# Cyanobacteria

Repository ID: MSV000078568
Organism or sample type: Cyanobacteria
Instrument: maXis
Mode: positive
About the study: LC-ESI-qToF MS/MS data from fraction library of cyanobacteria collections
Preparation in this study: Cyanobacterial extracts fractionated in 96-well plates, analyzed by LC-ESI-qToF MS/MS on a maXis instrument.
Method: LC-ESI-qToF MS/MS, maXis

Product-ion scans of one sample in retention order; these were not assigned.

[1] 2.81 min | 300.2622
140.1427;999, 162.9782;544, 223.0925;460, 224.0943;304, 225.1078;318, 239.2368;514, 240.0517;313, 240.9855;656, 241.1102;299, 242.9829;299, 257.2458;411, 283.1765;406, 285.1441;392, 298.3113;362

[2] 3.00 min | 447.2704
109.0589;645, 238.0640;374, 241.1127;564, 252.0658;374, 259.0805;374, 263.1275;448, 291.1244;408, 322.0675;394, 356.1407;577, 385.0956;381, 401.1543;394, 403.1750;462, 445.1807;605, 445.2801;999

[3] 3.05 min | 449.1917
122.0354;199, 177.0506;321, 232.0790;206, 243.1063;220, 291.1166;269, 291.1607;286, 292.8820;210, 321.1254;227, 403.1712;395, 411.2062;199, 431.2057;346, 446.1868;356, 447.1998;999, 447.2405;475

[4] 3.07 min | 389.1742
121.0650;539, 141.0656;346, 195.0980;312, 207.1421;318, 253.1085;329, 254.0748;318, 275.0703;335, 308.9731;681, 317.1758;449, 336.2297;398, 343.0496;341, 354.2312;477, 387.1460;551, 387.1752;999

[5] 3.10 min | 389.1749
99.0458;257, 109.0626;229, 121.0655;301, 137.0590;345, 141.0560;229, 145.1048;221, 205.0539;237, 215.1671;245, 235.1210;261, 275.1214;341, 301.1511;277, 308.9711;698, 387.1459;341, 387.1780;999

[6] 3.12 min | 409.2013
121.0699;218, 207.1019;303, 211.0951;227, 248.0536;205, 263.1189;227, 277.1397;208, 323.1436;277, 345.1696;445, 347.1875;211, 361.1947;211, 363.1777;270, 391.2105;205, 407.1392;221, 407.2016;999

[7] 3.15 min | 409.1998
125.0629;193, 143.0684;174, 161.0959;196, 199.0053;180, 199.0771;171, 217.0860;237, 217.1212;199, 247.1332;228, 293.1340;234, 377.2364;202, 391.2122;999, 393.2220;237, 406.1855;395, 407.2033;468

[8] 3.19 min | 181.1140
91.0529;193, 101.0031;461, 105.0680;203, 107.0869;582, 109.0988;227, 121.1022;266, 135.1154;618, 136.1218;215, 139.0765;208, 140.9941;217, 145.0998;171, 153.1221;193, 163.1119;999, 164.1146;166

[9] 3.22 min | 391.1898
116.0618;110, 121.1031;122, 149.0209;324, 205.0859;116, 226.0985;112, 245.1151;141, 246.1215;114, 259.0956;186, 262.1267;114, 291.1932;122, 313.1851;122, 345.1614;216, 377.1948;116, 389.1926;999

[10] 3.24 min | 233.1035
97.0426;588, 109.0980;623, 133.1052;717, 135.1184;600, 142.0387;600, 144.1760;717, 149.1004;764, 175.1337;705, 187.1471;846, 189.0873;611, 194.0799;623, 201.0852;999, 209.1229;670, 231.1311;952

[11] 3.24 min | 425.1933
166.0806;638, 169.0190;542, 176.0908;495, 220.0927;542, 237.0746;562, 240.0848;523, 247.1306;714, 266.1166;609, 277.1469;485, 331.1541;533, 337.1209;628, 388.2170;514, 423.1933;837, 423.2313;999

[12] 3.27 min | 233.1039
95.0769;588, 121.1029;566, 125.0893;577, 145.1258;577, 148.1059;566, 156.1367;577, 159.0891;666, 165.0235;622, 174.0531;655, 179.0440;655, 180.0731;622, 190.1034;577, 231.0876;999, 231.1440;610

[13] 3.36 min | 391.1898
203.1472;282, 205.0873;308, 212.0447;278, 223.1433;278, 245.1122;395, 247.1305;300, 305.1390;391, 311.1595;295, 329.1774;539, 345.1642;999, 357.1950;317, 373.2004;330, 375.2188;404, 389.1923;673

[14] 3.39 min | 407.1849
155.0871;323, 223.0898;377, 225.1599;421, 235.0952;348, 247.1292;318, 261.0839;539, 305.1393;450, 329.1385;333, 338.2433;357, 359.1480;514, 391.2113;377, 393.2224;548, 405.1905;999, 405.2591;352

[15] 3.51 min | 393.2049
163.0818;149, 193.0865;264, 219.1377;168, 221.1185;154, 227.1080;166, 237.1440;180, 305.1367;362, 307.1726;177, 320.1530;157, 323.1253;182, 373.2072;275, 375.2152;227, 377.2247;174, 391.2093;999

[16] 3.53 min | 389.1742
149.0234;433, 191.1074;366, 193.1196;859, 243.1313;606, 247.1283;939, 267.1404;386, 309.0978;805, 313.1761;573, 317.2157;386, 323.2111;380, 337.2346;999, 345.1641;679, 373.1985;599, 387.1756;852

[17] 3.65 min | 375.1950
101.0002;237, 141.0685;166, 143.0807;170, 174.0273;166, 279.1615;163, 281.1496;221, 289.9918;176, 291.1585;173, 303.1082;186, 331.2275;263, 338.1270;163, 355.2629;173, 373.1966;999, 373.2723;231

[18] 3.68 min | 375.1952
125.0630;138, 137.0914;140, 149.0642;157, 179.1137;178, 193.1224;140, 219.0975;165, 243.1096;178, 267.1176;151, 313.1863;159, 315.1143;192, 331.1827;248, 358.9134;143, 359.2170;313, 373.1983;999

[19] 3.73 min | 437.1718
115.0524;471, 123.0818;509, 190.0684;442, 209.1089;471, 258.1609;528, 262.0820;490, 265.0699;595, 266.1658;442, 269.0854;490, 323.1648;548, 346.0422;451, 347.1422;500, 361.2030;538, 435.2407;999

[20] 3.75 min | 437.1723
129.9831;421, 135.0398;636, 239.1334;462, 249.1460;569, 303.0750;495, 303.1161;999, 323.0000;446, 333.1686;454, 406.3110;429, 417.2207;446, 423.1738;487, 434.2816;594, 435.2359;933, 435.2936;751

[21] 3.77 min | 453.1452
169.0607;766, 189.0657;766, 295.1235;766, 303.1245;799, 316.9890;882, 334.9005;799, 354.0151;849, 373.9102;916, 380.1687;799, 407.2381;916, 438.1155;816, 439.2489;866, 450.1700;849, 451.2216;999

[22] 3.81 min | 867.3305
247.1249;56, 292.8824;60, 319.1964;56, 340.8582;59, 453.1661;999, 454.1703;274, 455.1639;177, 483.2221;64, 506.8770;68, 596.8588;71, 646.7590;64, 666.0059;63, 742.3531;73, 864.9794;61

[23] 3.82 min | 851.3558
158.9593;58, 255.0981;58, 291.1180;62, 343.0879;65, 347.1425;61, 393.1454;66, 436.2439;86, 436.3520;73, 437.1930;999, 438.1962;285, 439.1966;95, 467.2528;78, 477.2533;77, 605.9193;58

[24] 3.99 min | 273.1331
134.9845;298, 151.0750;341, 159.9616;298, 183.0144;292, 185.0413;273, 187.1094;298, 203.0257;279, 214.0838;298, 227.1381;304, 234.1022;298, 252.1038;298, 254.1201;292, 271.0642;335, 271.1315;999

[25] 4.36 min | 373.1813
133.9475;455, 165.0893;446, 181.0837;553, 190.9842;482, 203.0752;500, 219.0949;437, 231.1691;446, 245.1866;437, 247.1322;999, 249.1914;535, 285.9214;482, 328.9932;419, 335.2367;517, 355.2077;428

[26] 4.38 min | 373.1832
137.0549;495, 143.0717;495, 187.1518;421, 227.1055;999, 228.1033;440, 246.1110;431, 246.1859;458, 265.1720;431, 285.9185;440, 294.0598;458, 333.1714;431, 340.3126;513, 356.2628;486, 371.1767;724

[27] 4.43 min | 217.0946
109.0999;746, 116.9719;661, 118.9903;999, 134.9352;633, 134.9560;732, 139.8416;506, 145.9560;506, 151.0497;703, 159.1138;675, 161.0951;549, 176.0611;535, 187.1182;717, 194.9700;633, 215.0943;633

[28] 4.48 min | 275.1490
135.0809;331, 140.1407;365, 160.1295;385, 183.9163;365, 191.1497;351, 193.9682;317, 212.0151;344, 225.1534;371, 229.1535;365, 231.0669;338, 235.9373;398, 240.9604;385, 268.0733;317, 273.1483;999

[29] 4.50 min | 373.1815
107.0853;504, 109.1001;504, 187.0732;495, 189.1662;485, 191.1030;524, 192.1110;514, 207.0617;572, 218.0279;543, 256.9336;495, 306.9203;611, 321.2990;495, 327.1510;999, 328.1828;572, 331.8876;495

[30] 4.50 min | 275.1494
100.0762;610, 107.0524;571, 111.9762;480, 160.1346;519, 161.0599;506, 165.0332;649, 194.9563;506, 195.9159;493, 203.0702;687, 207.1419;480, 232.1025;558, 257.2367;610, 273.0641;519, 273.1446;999

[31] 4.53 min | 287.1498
101.0579;638, 116.9614;583, 120.1043;694, 144.1018;666, 171.1543;999, 172.0613;694, 206.2011;583, 219.9832;597, 220.9374;763, 225.9515;583, 244.9177;611, 248.9539;569, 271.1544;819, 285.1801;583

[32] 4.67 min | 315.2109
107.9684;266, 119.0512;338, 133.0997;297, 137.1329;246, 147.0913;318, 159.1140;246, 162.9745;236, 173.0961;471, 180.0382;287, 233.1525;256, 247.1331;282, 269.1462;241, 312.2026;328, 313.2112;999

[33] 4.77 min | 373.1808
165.1101;646, 181.0918;731, 197.1854;682, 201.1284;707, 215.0712;646, 218.9075;621, 247.1196;633, 262.1940;646, 263.0517;646, 289.1874;670, 315.2019;719, 327.1614;719, 344.2338;633, 371.1861;999

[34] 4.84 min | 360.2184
105.0696;627, 114.0413;637, 128.0622;702, 141.0535;999, 166.0680;829, 171.1200;935, 181.0901;680, 193.1048;723, 247.1535;765, 261.1441;595, 297.1763;574, 317.2126;978, 328.2083;904, 357.2036;765

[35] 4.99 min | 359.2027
125.0937;632, 162.0260;513, 180.0329;422, 207.0532;440, 250.0285;568, 275.9156;422, 288.9265;669, 299.1556;706, 316.0676;413, 317.1119;440, 354.0251;413, 357.1525;999, 357.2047;651, 357.2645;440

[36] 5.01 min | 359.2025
145.0155;318, 162.0183;396, 182.0889;292, 207.1161;298, 217.0771;305, 262.1356;292, 279.1936;603, 284.1991;311, 322.0663;298, 356.2633;324, 357.1511;597, 357.2034;519, 357.2604;999, 357.2893;318

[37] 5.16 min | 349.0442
147.0809;538, 203.1101;692, 205.1212;538, 231.1368;571, 240.8959;527, 259.1807;516, 265.1920;538, 272.9756;516, 290.9131;516, 307.2623;549, 333.2049;868, 346.2051;637, 347.0521;527, 347.2476;999

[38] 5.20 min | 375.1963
129.0546;548, 129.9807;548, 147.0835;569, 157.0631;494, 181.0822;730, 233.1074;548, 237.9070;505, 241.0753;591, 288.1307;537, 288.1670;752, 290.8945;602, 312.0275;526, 373.1981;999, 373.2414;537

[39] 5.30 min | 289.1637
107.9666;612, 131.0901;459, 160.1330;711, 205.0490;468, 211.9319;486, 220.9337;648, 221.1153;495, 251.2103;459, 265.0987;477, 273.2186;999, 279.1446;459, 279.2277;459, 284.2939;495, 287.1625;829

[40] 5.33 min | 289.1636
106.8717;335, 158.1144;335, 160.1326;470, 191.0377;343, 195.1376;335, 217.1072;462, 220.9340;582, 233.1260;403, 248.9734;358, 250.0387;365, 261.2065;380, 266.0164;343, 273.2157;999, 287.1122;343

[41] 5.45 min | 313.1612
163.1558;962, 166.0837;888, 178.8931;814, 181.0872;795, 181.1193;795, 230.9565;851, 234.9252;814, 242.1121;851, 245.2708;814, 248.9017;925, 251.9462;999, 253.1857;999, 265.1868;925, 311.2145;962

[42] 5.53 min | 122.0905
102.0185;395, 106.0653;552, 106.0854;489, 107.0724;999

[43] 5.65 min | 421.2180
146.9826;376, 167.0413;376, 219.1026;337, 221.1141;448, 224.9675;350, 235.1751;370, 275.1703;337, 288.9209;785, 304.1674;571, 305.1696;357, 373.1989;506, 417.2402;441, 418.2669;584, 419.2375;999

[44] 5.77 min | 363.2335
107.9024;362, 109.1003;385, 158.9638;385, 182.1053;354, 192.1114;370, 205.1256;385, 226.9558;401, 263.2067;354, 287.2600;393, 294.0847;425, 341.0078;385, 346.1856;393, 361.1566;393, 361.2357;999

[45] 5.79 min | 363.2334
138.0691;286, 141.0717;275, 151.1530;263, 158.9652;503, 159.0793;374, 165.0924;310, 218.1255;286, 243.0968;315, 295.8242;286, 297.0505;315, 317.2350;275, 319.2171;392, 347.2862;315, 361.2326;999

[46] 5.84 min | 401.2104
81.9854;348, 121.0832;340, 238.0848;518, 269.1498;340, 305.2291;333, 313.1353;348, 317.8708;377, 329.2148;333, 330.9245;518, 335.8542;355, 356.2262;407, 361.9985;407, 363.1426;355, 399.2123;999

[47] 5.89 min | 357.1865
121.0636;605, 145.0996;591, 219.9775;605, 249.9093;788, 253.0043;619, 276.8686;689, 289.1887;591, 291.2020;999, 301.1863;732, 301.9361;605, 313.2094;619, 319.1244;774, 319.7040;689, 321.2783;591

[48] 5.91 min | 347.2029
129.0659;666, 145.1044;698, 161.0501;619, 161.1335;682, 187.1307;746, 191.1419;872, 195.1123;793, 199.1488;619, 232.9767;746, 235.0219;714, 245.8872;603, 273.1535;666, 345.1963;999, 345.2380;650

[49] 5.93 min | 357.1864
135.0025;670, 158.0243;696, 161.0903;607, 179.1025;632, 187.0543;569, 189.0405;582, 191.1527;569, 247.2302;569, 259.1070;556, 275.1956;999, 288.9156;999, 293.1741;582, 315.2016;683, 329.7274;632

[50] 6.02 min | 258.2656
105.0715;273, 107.0961;345, 122.9428;260, 130.9672;345, 136.9168;260, 151.9763;321, 152.9712;448, 157.9898;273, 179.1377;285, 194.1440;315, 213.0516;279, 239.1612;327, 256.2675;315, 256.2981;999

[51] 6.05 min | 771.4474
143.0485;500, 181.0868;467, 216.9402;565, 226.9533;999, 326.9417;912, 362.9464;804, 377.2299;565, 387.2538;554, 389.2531;489, 399.1919;478, 568.7238;478, 573.8549;565, 693.3913;554, 768.5636;478

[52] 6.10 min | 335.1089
121.0594;904, 121.0988;650, 149.0933;729, 157.0957;650, 169.1071;761, 173.0679;967, 173.0941;714, 179.1429;761, 202.8640;841, 205.1202;698, 225.1642;999, 243.1808;745, 261.0585;698, 273.1835;777

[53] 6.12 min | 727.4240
171.1159;622, 199.0932;608, 228.1259;637, 261.1104;637, 269.9544;709, 327.9538;999, 339.0901;709, 345.1141;738, 400.9554;651, 401.2439;695, 405.1294;622, 419.2422;622, 479.2504;666, 723.5046;839

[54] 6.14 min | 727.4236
145.1024;710, 158.9642;749, 234.1055;657, 234.1420;644, 329.1403;670, 337.1292;644, 419.1832;881, 578.4308;644, 627.7944;670, 631.8838;999, 639.9917;670, 723.5001;775, 723.5550;657, 724.5044;933

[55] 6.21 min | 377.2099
107.9671;106, 149.0987;92, 165.0778;93, 175.0767;99, 197.9947;90, 201.1257;97, 233.1572;92, 249.1533;92, 250.1466;108, 301.1396;999, 301.1811;101, 302.1424;270, 361.2402;105, 375.2121;154

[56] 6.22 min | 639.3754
187.0256;662, 214.1195;581, 259.1118;594, 275.1646;594, 316.2007;621, 331.2141;729, 358.2049;756, 359.1484;999, 359.2502;648, 360.2268;783, 363.2217;594, 365.1541;823, 389.2310;675, 521.2728;594

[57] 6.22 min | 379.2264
151.1147;55, 156.0905;55, 167.0726;62, 191.1031;119, 235.1225;68, 241.1446;65, 249.1554;63, 263.1597;70, 301.1409;999, 302.1448;235, 344.2432;57, 361.2315;64, 362.2469;57, 363.1183;66

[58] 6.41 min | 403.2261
163.1558;193, 180.1194;170, 189.1154;157, 209.1193;161, 229.1309;167, 291.1183;157, 303.1590;209, 322.1397;151, 323.2011;151, 325.0566;170, 359.2254;157, 361.2020;161, 383.2208;164, 401.2282;999

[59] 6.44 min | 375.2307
191.0988;571, 192.1143;687, 194.0863;517, 203.1056;473, 230.1078;500, 233.1176;446, 260.1312;580, 289.1417;830, 301.1394;446, 309.8993;580, 329.2527;455, 335.2000;419, 373.2301;999, 373.2538;874

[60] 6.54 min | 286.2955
107.0843;647, 168.9607;647, 173.1317;838, 179.1360;632, 205.1870;661, 221.1551;882, 247.2480;602, 253.1043;676, 255.7160;999, 257.2455;588, 268.2616;661, 284.2453;544, 284.2924;661, 284.3331;676

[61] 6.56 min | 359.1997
175.0559;49, 227.1092;48, 231.8713;47, 275.1649;47, 279.1920;999, 280.1952;125, 280.2310;44, 288.9202;60, 302.2183;49, 315.2043;49, 325.2154;53, 357.1400;48, 357.2044;59, 357.2612;44

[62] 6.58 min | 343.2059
123.0867;603, 159.0476;560, 163.0799;448, 186.1262;508, 195.1441;413, 253.1547;439, 298.9515;422, 299.2061;551, 300.9052;465, 327.2110;767, 340.6720;413, 341.1645;999, 341.2141;879, 341.2682;413

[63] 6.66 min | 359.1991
141.0126;192, 141.0740;196, 191.2067;192, 226.9595;276, 269.0804;230, 271.1666;205, 279.1942;999, 285.1486;205, 285.1855;201, 286.1405;242, 288.9208;401, 304.1794;242, 327.1956;222, 345.2082;234

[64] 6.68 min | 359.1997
179.0722;247, 193.1263;252, 225.1586;257, 231.1358;905, 272.1715;999, 273.1837;524, 274.6934;272, 279.1921;821, 280.1957;628, 288.9136;252, 321.2487;282, 341.2089;282, 357.1411;351, 357.2062;351

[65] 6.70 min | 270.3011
111.1222;999, 113.0601;656, 124.0402;714, 127.1439;714, 133.9794;671, 160.9228;871, 171.0882;728, 174.0258;656, 177.0599;871, 179.1336;742, 182.1177;714, 215.9173;685, 216.0781;728, 229.9911;756

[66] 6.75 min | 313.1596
134.9528;312, 148.0054;293, 155.9914;293, 181.0585;382, 209.1366;356, 223.1634;325, 226.9512;350, 229.1588;299, 230.9030;331, 255.1743;999, 258.0951;375, 273.1857;522, 279.2395;312, 311.2993;305

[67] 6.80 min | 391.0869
101.0607;424, 115.0742;307, 163.0571;333, 181.0861;542, 196.1042;307, 207.1752;307, 219.1387;326, 231.1718;313, 280.1842;437, 303.1562;477, 305.1705;894, 306.1781;385, 361.2285;588, 389.2602;999

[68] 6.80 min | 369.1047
153.0692;151, 171.0775;80, 180.0851;91, 251.0480;114, 273.2342;88, 281.3043;82, 303.1285;82, 317.2065;93, 327.0778;999, 327.2131;86, 328.0806;110, 329.2605;93, 335.3062;97, 356.2025;101

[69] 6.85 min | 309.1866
56.9630;584, 135.0013;528, 136.9874;584, 139.0419;617, 146.1066;662, 149.0213;999, 157.0118;606, 162.9734;460, 170.8642;438, 242.1006;449, 247.1134;505, 250.1062;606, 265.0970;471, 291.1622;539

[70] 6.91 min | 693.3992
193.0814;135, 195.0965;92, 213.1217;104, 233.1198;156, 273.1428;244, 341.2083;136, 354.9824;100, 355.1923;94, 358.2135;213, 359.2173;999, 361.2355;148, 375.1740;92, 397.1443;117, 554.2896;110

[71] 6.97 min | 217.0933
93.9766;882, 113.0256;470, 124.9875;494, 148.0798;564, 160.0800;506, 160.1379;506, 172.0959;999, 176.0913;494, 176.9662;470, 185.1091;494, 194.1082;553, 199.0932;553, 215.0743;576, 215.1186;753

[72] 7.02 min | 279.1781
97.0663;478, 105.0756;495, 135.1174;521, 149.0195;486, 165.1242;556, 205.0828;460, 205.2173;434, 216.1907;478, 217.1929;999, 218.9464;460, 235.2041;938, 256.0839;600, 259.1303;460, 277.2083;478

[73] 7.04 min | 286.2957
128.9916;137, 136.1195;189, 159.1172;140, 161.1313;137, 201.1843;159, 246.1592;159, 249.1776;163, 260.0567;146, 260.9077;182, 267.1632;150, 268.9026;143, 269.2910;150, 284.2942;296, 284.3311;999

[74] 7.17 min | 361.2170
143.0822;698, 158.9646;650, 161.0913;634, 167.1085;777, 193.0815;729, 200.1618;888, 215.1453;650, 226.1084;936, 275.1611;777, 284.3286;999, 294.9398;666, 299.1610;761, 359.1369;919, 359.2044;714

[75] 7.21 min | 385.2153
124.0462;113, 150.1010;106, 177.0864;156, 218.1302;170, 231.1288;122, 251.1610;113, 257.1496;550, 269.1456;113, 297.1764;137, 298.1898;999, 299.1953;169, 315.1967;185, 339.1927;293, 356.1976;148

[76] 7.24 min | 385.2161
181.0835;149, 221.1155;109, 257.1532;147, 258.1551;174, 298.1905;365, 315.2050;110, 327.1890;167, 328.1985;118, 339.1917;999, 340.1991;144, 367.2280;132, 368.2251;176, 383.2191;106, 383.2885;109

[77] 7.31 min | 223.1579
91.0564;98, 115.0781;92, 117.0677;92, 133.1014;145, 133.1210;72, 135.0786;82, 135.1168;760, 136.0685;65, 141.1618;63, 149.1319;480, 159.1177;633, 160.1199;65, 177.1276;999, 198.1063;62

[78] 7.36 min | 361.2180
191.1028;112, 192.1116;90, 231.1318;97, 232.1421;663, 233.1434;100, 234.1580;111, 245.1537;120, 261.1441;115, 273.1459;999, 274.1494;104, 275.1644;240, 315.1919;133, 343.2235;154, 359.2193;88

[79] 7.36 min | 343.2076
93.0952;752, 105.0715;616, 131.0880;580, 137.0962;900, 157.1058;666, 173.1361;826, 201.0405;740, 203.1419;641, 211.1115;629, 247.0810;604, 268.1593;666, 273.1410;654, 281.1935;999, 340.6707;592

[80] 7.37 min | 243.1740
158.0807;135, 171.0891;290, 185.1102;153, 186.1130;999, 187.1163;153, 198.1117;191, 200.1301;417, 201.1365;669, 210.1171;135, 213.1388;702, 214.1406;177, 227.1541;332, 228.1611;818, 229.1650;168

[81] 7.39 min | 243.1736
156.0753;100, 171.0911;254, 172.0925;112, 185.1053;285, 186.1143;597, 187.1195;126, 200.1306;378, 201.1377;365, 202.1456;122, 213.1391;576, 214.1444;152, 227.1565;191, 228.1605;999, 229.1639;114

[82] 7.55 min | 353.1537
133.1055;351, 171.0073;627, 189.0143;999, 220.9510;420, 238.8887;344, 251.1046;358, 271.0953;957, 272.0859;372, 302.6751;372, 305.2498;358, 311.1623;351, 314.1878;496, 331.3146;393, 351.1739;551

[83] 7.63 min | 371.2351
156.9596;394, 231.2024;413, 241.1111;423, 273.1721;413, 289.9630;432, 295.2585;490, 308.1585;432, 329.9726;404, 339.3592;509, 342.1099;480, 368.2249;404, 369.2295;663, 369.2523;999, 369.7077;576

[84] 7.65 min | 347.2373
106.0574;535, 129.9863;868, 139.0374;484, 152.9476;495, 183.0828;555, 203.1006;535, 209.1303;474, 215.1519;565, 225.1916;495, 249.1509;484, 279.1931;484, 317.9801;484, 343.0887;757, 345.2440;999

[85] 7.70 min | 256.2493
109.0618;441, 111.0781;597, 123.0826;773, 132.9794;538, 134.0438;490, 163.1464;460, 167.0397;451, 167.0886;441, 177.1340;529, 195.9152;519, 213.9222;999, 214.9141;431, 224.1688;441, 226.1003;460

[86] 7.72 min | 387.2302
207.0980;174, 219.1366;301, 223.1259;203, 229.1678;159, 259.1669;889, 260.1655;188, 263.1610;269, 300.2045;999, 301.2095;429, 341.2065;938, 342.2153;258, 369.2378;411, 371.2279;321, 385.2873;484

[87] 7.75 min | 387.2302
165.1241;153, 209.1122;256, 221.1143;733, 237.1526;163, 259.1638;204, 260.1751;191, 262.1492;150, 263.1600;144, 301.2136;144, 311.1980;200, 341.2064;999, 342.2063;198, 369.2397;196, 385.2852;286

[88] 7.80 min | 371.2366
135.1145;287, 193.0845;270, 213.1251;281, 233.0572;356, 247.1351;293, 252.0985;322, 284.2317;287, 291.2378;281, 299.1992;333, 301.1745;270, 307.2035;270, 325.2145;488, 328.1964;304, 369.2365;999

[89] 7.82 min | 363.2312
220.1410;193, 223.1317;89, 233.1507;102, 234.1575;999, 235.1305;95, 235.1622;188, 236.1299;133, 247.1592;101, 251.1641;169, 275.1606;825, 276.1633;276, 345.2367;114, 346.2469;116, 361.2333;238

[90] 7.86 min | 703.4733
234.1576;187, 263.1613;52, 275.1607;591, 276.1620;146, 292.1630;48, 345.2408;154, 346.2428;109, 363.2500;999, 364.2550;351, 365.2532;68

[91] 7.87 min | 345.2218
147.1183;216, 149.0965;185, 155.1005;203, 158.1081;212, 160.1335;248, 199.0855;297, 201.1317;243, 247.1634;198, 281.1709;248, 301.2042;284, 329.2530;337, 342.2568;230, 343.1602;207, 343.2213;999
